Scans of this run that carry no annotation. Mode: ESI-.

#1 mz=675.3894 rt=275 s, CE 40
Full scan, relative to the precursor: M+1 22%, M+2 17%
61.9871/1.00 | 98.1143/0.09 | 127.8343/0.09 | 230.9666/0.09 | 301.7968/0.14 | 350.7672/0.10 | 445.9634/0.12

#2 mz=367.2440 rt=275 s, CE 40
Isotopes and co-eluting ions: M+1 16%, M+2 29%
103.1424/0.43 | 202.9868/0.64 | 301.7720/0.56 | 301.8047/1.00

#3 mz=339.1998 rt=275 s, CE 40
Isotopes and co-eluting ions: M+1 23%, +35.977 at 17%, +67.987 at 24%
183.0116/0.42 | 301.7993/0.08 | 339.2003/1.00

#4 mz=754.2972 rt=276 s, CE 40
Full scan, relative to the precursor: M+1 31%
78.9581/0.08 | 135.0074/0.07 | 218.9857/0.12 | 221.7476/0.06 | 241.2179/0.09 | 242.2207/0.08 | 301.7764/0.12 | 312.2904/1.00 | 442.2686/0.08

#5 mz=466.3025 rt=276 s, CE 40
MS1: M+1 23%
55.0568/0.19 | 56.9994/0.20 | 61.9873/1.00 | 276.7970/0.20 | 277.7853/0.26 | 278.0865/0.25 | 301.7985/0.39 | 447.2117/0.23

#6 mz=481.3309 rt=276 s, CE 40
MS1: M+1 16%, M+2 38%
113.9767/0.56 | 117.8997/0.53 | 124.1680/0.62 | 301.7902/1.00 | 351.7256/0.57 | 435.6924/0.59

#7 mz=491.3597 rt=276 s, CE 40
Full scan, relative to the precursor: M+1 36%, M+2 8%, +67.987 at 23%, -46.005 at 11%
62.9243/0.47 | 89.0826/0.50 | 111.0577/0.47 | 123.0064/0.53 | 127.9889/0.50 | 194.8971/0.47 | 301.7829/1.00 | 384.1300/0.46

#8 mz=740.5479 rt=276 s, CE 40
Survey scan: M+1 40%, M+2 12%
78.9579/0.16 | 152.9944/0.13 | 179.1375/0.04 | 220.2192/0.04 | 241.2168/0.49 | 259.0409/0.05 | 288.2927/1.00 | 301.7877/0.06 | 377.2115/0.05 | 719.9763/0.04 | 740.5490/0.56

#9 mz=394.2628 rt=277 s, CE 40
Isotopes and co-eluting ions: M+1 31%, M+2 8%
50.0474/0.11 | 59.4194/0.12 | 61.9870/1.00 | 121.3023/0.11 | 137.7094/0.11 | 169.6204/0.13 | 236.3913/0.14 | 301.7909/0.30

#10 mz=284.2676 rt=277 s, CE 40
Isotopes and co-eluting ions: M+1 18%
90.0653/0.04 | 199.1935/0.04 | 219.7794/0.04 | 284.2677/1.00

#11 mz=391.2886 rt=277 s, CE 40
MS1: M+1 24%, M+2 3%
59.0126/1.00 | 301.8081/0.04

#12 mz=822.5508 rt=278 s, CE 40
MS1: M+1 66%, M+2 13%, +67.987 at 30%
61.9873/0.15 | 78.9579/0.16 | 123.1416/0.08 | 125.0147/0.07 | 152.9945/0.12 | 190.8860/0.07 | 241.2176/0.52 | 283.0400/0.08 | 288.2924/1.00 | 301.7737/0.18 | 301.8138/0.16 | 740.5432/0.91

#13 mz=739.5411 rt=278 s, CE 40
78.9579/0.15 | 119.0108/0.08 | 241.2168/0.61 | 287.2864/1.00 | 289.7113/0.10 | 301.7900/0.46 | 739.5419/0.54

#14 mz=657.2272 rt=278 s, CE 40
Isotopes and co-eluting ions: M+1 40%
122.8996/0.57 | 216.2597/0.67 | 301.7786/1.00 | 301.8129/0.57

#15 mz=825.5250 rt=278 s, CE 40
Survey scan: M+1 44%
61.9870/0.65 | 78.9580/0.21 | 234.2393/0.22 | 241.2164/0.30 | 288.2922/1.00 | 594.7469/0.20 | 740.5462/0.66

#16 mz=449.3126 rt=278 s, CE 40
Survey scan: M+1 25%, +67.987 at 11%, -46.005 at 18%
57.0673/0.29 | 110.8811/0.33 | 238.9995/0.30 | 301.7684/0.54 | 301.8096/1.00

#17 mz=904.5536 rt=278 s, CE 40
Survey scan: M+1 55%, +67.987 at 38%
78.9578/0.11 | 82.0035/0.13 | 122.1571/0.14 | 152.9953/0.18 | 241.2172/0.23 | 288.2935/0.70 | 301.7733/0.24 | 301.8138/0.25 | 740.5450/1.00 | 820.8505/0.12

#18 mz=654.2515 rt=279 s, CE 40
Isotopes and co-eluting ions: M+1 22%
59.0126/0.78 | 168.9618/0.25 | 221.1958/0.30 | 301.8061/1.00 | 462.0366/0.30

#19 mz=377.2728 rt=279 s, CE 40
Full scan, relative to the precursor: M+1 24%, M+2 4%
55.1869/0.98 | 75.9670/0.91 | 116.1960/0.93 | 172.0644/0.93 | 301.7848/1.00

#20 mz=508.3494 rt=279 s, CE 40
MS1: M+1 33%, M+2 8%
59.0128/0.09 | 61.9871/1.00 | 65.0193/0.07 | 83.1082/0.08 | 148.1261/0.08 | 149.8898/0.07 | 296.7174/0.08 | 301.7936/0.13 | 302.7668/0.07 | 389.2952/0.08

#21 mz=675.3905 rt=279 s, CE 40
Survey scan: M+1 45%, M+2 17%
50.9890/0.03 | 61.9870/1.00 | 156.8409/0.04 | 229.8008/0.04 | 263.2516/0.04 | 301.7805/0.05

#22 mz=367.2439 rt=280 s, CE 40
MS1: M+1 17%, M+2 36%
62.1931/0.68 | 65.0597/0.91 | 101.5099/0.84 | 224.6245/0.77 | 301.7765/1.00

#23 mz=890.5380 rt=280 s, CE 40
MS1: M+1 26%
241.2159/0.35 | 288.2929/1.00 | 301.8058/0.68 | 500.4261/0.31 | 607.4730/0.28 | 740.5497/0.97

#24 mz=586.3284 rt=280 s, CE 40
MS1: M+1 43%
61.9871/1.00 | 67.9312/0.18 | 86.4033/0.16 | 118.2853/0.15 | 124.3591/0.18 | 163.5704/0.20 | 205.0276/0.18 | 280.3752/0.18

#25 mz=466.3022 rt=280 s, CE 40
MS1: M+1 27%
61.9871/1.00 | 124.8875/0.34 | 157.1712/0.37 | 301.7748/0.32 | 301.8081/0.41 | 311.8666/0.31

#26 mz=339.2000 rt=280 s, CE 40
183.0108/0.39 | 199.7778/0.09 | 209.9161/0.07 | 301.7886/0.13 | 319.9807/0.08 | 339.2000/1.00

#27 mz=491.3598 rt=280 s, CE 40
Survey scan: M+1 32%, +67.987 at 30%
78.0852/0.82 | 82.9660/0.66 | 220.9756/0.81 | 301.8024/1.00 | 415.6526/0.92 | 444.8243/0.92 | 454.7470/0.83

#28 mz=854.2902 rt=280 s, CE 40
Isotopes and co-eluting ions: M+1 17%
97.0601/0.32 | 118.9915/0.88 | 141.9111/0.32 | 162.9828/0.29 | 301.7925/1.00 | 369.3850/0.31 | 653.7872/0.34

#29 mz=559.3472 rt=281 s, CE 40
68.9946/0.67 | 72.8918/0.61 | 94.9183/0.58 | 112.9847/0.76 | 155.8842/0.60 | 301.7876/1.00 | 534.8685/0.61

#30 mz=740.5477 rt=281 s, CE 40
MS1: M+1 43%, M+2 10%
78.9578/0.17 | 152.9949/0.13 | 171.0057/0.03 | 241.2170/0.41 | 287.2847/0.03 | 288.2925/1.00 | 301.7778/0.03 | 377.2104/0.03 | 469.2562/0.02 | 740.5466/0.58

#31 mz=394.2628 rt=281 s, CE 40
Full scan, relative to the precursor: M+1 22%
56.0444/0.17 | 61.9871/1.00 | 161.1844/0.18 | 167.9544/0.21 | 216.9003/0.19 | 220.2755/0.19 | 301.7951/0.41

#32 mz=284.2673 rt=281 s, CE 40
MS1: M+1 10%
67.5347/0.04 | 111.1277/0.05 | 134.9288/0.04 | 188.3117/0.05 | 284.2675/1.00

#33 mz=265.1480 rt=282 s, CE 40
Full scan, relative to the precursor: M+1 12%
86.3627/0.05 | 96.9589/1.00 | 128.0378/0.05 | 256.4414/0.05 | 265.1480/0.92

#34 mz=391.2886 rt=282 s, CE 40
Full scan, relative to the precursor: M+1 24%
59.0125/1.00 | 301.7747/0.04 | 301.8147/0.02 | 331.2675/0.02

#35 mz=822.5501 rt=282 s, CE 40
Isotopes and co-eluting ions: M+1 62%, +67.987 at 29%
58.0266/0.26 | 61.9873/0.39 | 241.2166/0.39 | 288.2933/1.00 | 365.8526/0.29 | 431.8819/0.27 | 481.7344/0.24 | 740.5469/0.83

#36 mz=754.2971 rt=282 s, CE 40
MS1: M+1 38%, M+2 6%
53.0204/0.10 | 84.0001/0.13 | 184.9774/0.09 | 301.7912/0.17 | 305.1892/0.10 | 312.2906/1.00 | 458.9714/0.10 | 601.3350/0.10

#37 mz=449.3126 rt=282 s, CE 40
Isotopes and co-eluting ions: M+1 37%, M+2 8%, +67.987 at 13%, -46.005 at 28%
186.0813/0.46 | 301.7881/1.00 | 332.7808/0.51

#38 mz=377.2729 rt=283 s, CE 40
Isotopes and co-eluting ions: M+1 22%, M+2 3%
130.9320/0.30 | 141.0078/0.31 | 182.9455/0.39 | 253.9880/0.35 | 301.7896/1.00

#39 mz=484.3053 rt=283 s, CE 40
58.4286/0.20 | 71.3805/0.20 | 73.7176/0.22 | 100.3744/0.25 | 199.7949/0.22 | 301.7878/0.34 | 312.2907/1.00

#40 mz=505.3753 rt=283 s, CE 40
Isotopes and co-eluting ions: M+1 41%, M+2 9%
59.0126/1.00 | 65.9873/0.05 | 99.0538/0.04 | 155.0085/0.04 | 233.2787/0.04 | 301.8026/0.13 | 445.3550/0.09

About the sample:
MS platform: Thermo Q Exactive HF hybrid Orbitrap
Sample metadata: run type: blank
Title: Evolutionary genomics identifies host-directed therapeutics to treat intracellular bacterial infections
